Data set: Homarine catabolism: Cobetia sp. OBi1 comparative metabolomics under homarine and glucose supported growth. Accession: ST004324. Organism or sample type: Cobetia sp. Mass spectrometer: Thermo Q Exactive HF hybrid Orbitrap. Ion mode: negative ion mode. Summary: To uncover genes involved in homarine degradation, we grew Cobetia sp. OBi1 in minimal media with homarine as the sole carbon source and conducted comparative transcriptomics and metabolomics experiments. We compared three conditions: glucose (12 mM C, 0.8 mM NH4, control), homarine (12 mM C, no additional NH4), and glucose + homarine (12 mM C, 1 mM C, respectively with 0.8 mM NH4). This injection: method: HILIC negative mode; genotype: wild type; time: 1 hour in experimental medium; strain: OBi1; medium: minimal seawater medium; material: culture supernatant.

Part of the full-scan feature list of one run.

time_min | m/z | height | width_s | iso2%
2.49 | 116.934 | 1.8e5 | 25 | -
2.49 | 78.966 | 1.6e5 | 153 | -
2.51 | 153.981 | 2.0e5 | 24 | -
2.51 | 339.905 | 1.9e5 | 17 | -
2.51 | 71.013 | 5.2e4 | 5 | -
2.52 | 61.027 | 7.3e4 | 26 | -
2.52 | 133.086 | 7.2e4 | 15 | -
2.54 | 241.218 | 6.1e4 | 7 | -
2.54 | 149.060 | 5.9e4 | 17 | -
2.57 | 108.995 | 1.2e5 | 15 | -
2.57 | 248.582 | 7.9e4 | 33 | -
2.58 | 170.061 | 1.2e5 | 26 | -
2.58 | 208.934 | 1.2e5 | 39 | -
2.58 | 187.051 | 7.4e4 | 11 | -
2.58 | 95.951 | 5.4e4 | 6 | -
2.60 | 163.062 | 3.3e5 | 5 | -
2.60 | 136.051 | 2.8e5 | 5 | -
2.60 | 110.035 | 2.6e5 | 5 | -
2.60 | 175.062 | 1.7e5 | 5 | -
2.60 | 107.024 | 1.6e5 | 12 | -
2.60 | 93.008 | 1.5e5 | 9 | -
2.62 | 79.956 | 1.5e5 | 24 | -
2.62 | 93.017 | 8.0e4 | 50 | -
2.63 | 308.902 | 7.9e4 | 19 | -
2.65 | 142.014 | 7.5e4 | 33 | -
2.65 | 93.972 | 7.3e4 | 13 | -
2.66 | 281.249 | 6.0e4 | 8 | -
2.66 | 283.630 | 5.6e4 | 27 | -
2.68 | 119.975 | 3.8e5 | 17 | -
2.68 | 82.960 | 8.5e4 | 58 | -
2.68 | 135.035 | 5.3e4 | 14 | -
2.69 | 74.024 | 1.1e5 | 16 | -
2.69 | 116.025 | 7.4e4 | 11 | -
2.71 | 121.051 | 3.9e5 | 5 | -
2.71 | 186.078 | 2.8e5 | 7 | -
2.71 | 96.056 | 1.5e5 | 5 | -
2.71 | 292.193 | 1.0e5 | 61 | -
2.71 | 165.078 | 8.8e4 | 14 | -
2.71 | 227.058 | 8.7e4 | 6 | -
2.71 | 212.132 | 8.6e4 | 47 | -
2.71 | 125.035 | 7.8e4 | 14 | -
2.71 | 100.003 | 7.4e4 | 17 | -
2.72 | 136.051 | 4.5e5 | 5 | -
2.72 | 123.056 | 4.3e5 | 5 | -
2.72 | 81.045 | 4.2e5 | 5 | -
2.72 | 105.045 | 4.2e5 | 5 | -
2.72 | 82.029 | 3.8e5 | 5 | -
2.72 | 131.036 | 3.8e5 | 5 | -
2.72 | 133.051 | 3.7e5 | 5 | -
2.72 | 163.062 | 3.6e5 | 6 | -
2.72 | 148.051 | 3.5e5 | 5 | -
2.72 | 110.035 | 3.4e5 | 5 | -
2.72 | 130.040 | 3.3e5 | 6 | -
2.72 | 95.024 | 3.3e5 | 5 | -
2.72 | 111.055 | 3.3e5 | 5 | -
2.72 | 124.051 | 3.3e5 | 4 | -
2.72 | 134.035 | 3.2e5 | 5 | -
2.72 | 150.067 | 3.2e5 | 5 | -
2.72 | 66.009 | 3.0e5 | 7 | -
2.72 | 65.997 | 2.7e5 | 6 | -
2.72 | 159.066 | 2.7e5 | 15 | -
2.72 | 138.067 | 2.6e5 | 5 | -
2.72 | 147.067 | 2.6e5 | 6 | -
2.72 | 157.051 | 2.6e5 | 5 | -
2.72 | 122.035 | 2.4e5 | 7 | -
2.72 | 171.067 | 2.4e5 | 7 | -
2.72 | 118.040 | 2.4e5 | 5 | -
2.72 | 162.067 | 2.2e5 | 13 | -
2.72 | 262.914 | 1.9e5 | 16 | -
2.72 | 99.019 | 1.8e5 | 5 | -
2.72 | 108.056 | 1.8e5 | 6 | -
2.72 | 173.083 | 1.8e5 | 9 | -
2.72 | 177.078 | 1.7e5 | 13 | -
2.72 | 189.078 | 1.6e5 | 5 | -
2.72 | 67.029 | 1.6e5 | 8 | -
2.72 | 144.056 | 1.6e5 | 7 | -
2.72 | 90.009 | 1.5e5 | 4 | -
2.72 | 69.008 | 1.5e5 | 6 | -
2.72 | 146.072 | 1.4e5 | 9 | -
2.72 | 121.040 | 1.3e5 | 7 | -
2.72 | 146.035 | 1.1e5 | 7 | -
2.72 | 200.094 | 1.1e5 | 7 | -
2.72 | 239.096 | 1.1e5 | 6 | -
2.72 | 205.018 | 8.5e4 | 41 | -
2.72 | 98.035 | 7.2e4 | 7 | -
2.72 | 123.482 | 5.9e4 | 37 | -
2.74 | 158.016 | 6.2e4 | 14 | -
2.75 | 213.030 | 6.3e4 | 11 | -
2.77 | 179.997 | 1.3e5 | 24 | -
2.78 | 164.986 | 2.2e5 | 16 | -
2.78 | 153.030 | 1.7e5 | 36 | -
2.81 | 260.916 | 1.8e5 | 17 | -
2.81 | 88.003 | 8.9e4 | 36 | -
2.83 | 95.032 | 6.0e4 | 9 | -
2.83 | 99.044 | 5.2e4 | 17 | -
2.84 | 265.158 | 8.0e4 | 26 | -
2.86 | 114.935 | 2.2e5 | 32 | -
2.86 | 413.054 | 5.8e4 | 13 | -
2.87 | 213.023 | 2.6e5 | 37 | -
2.87 | 126.952 | 7.8e4 | 12 | -
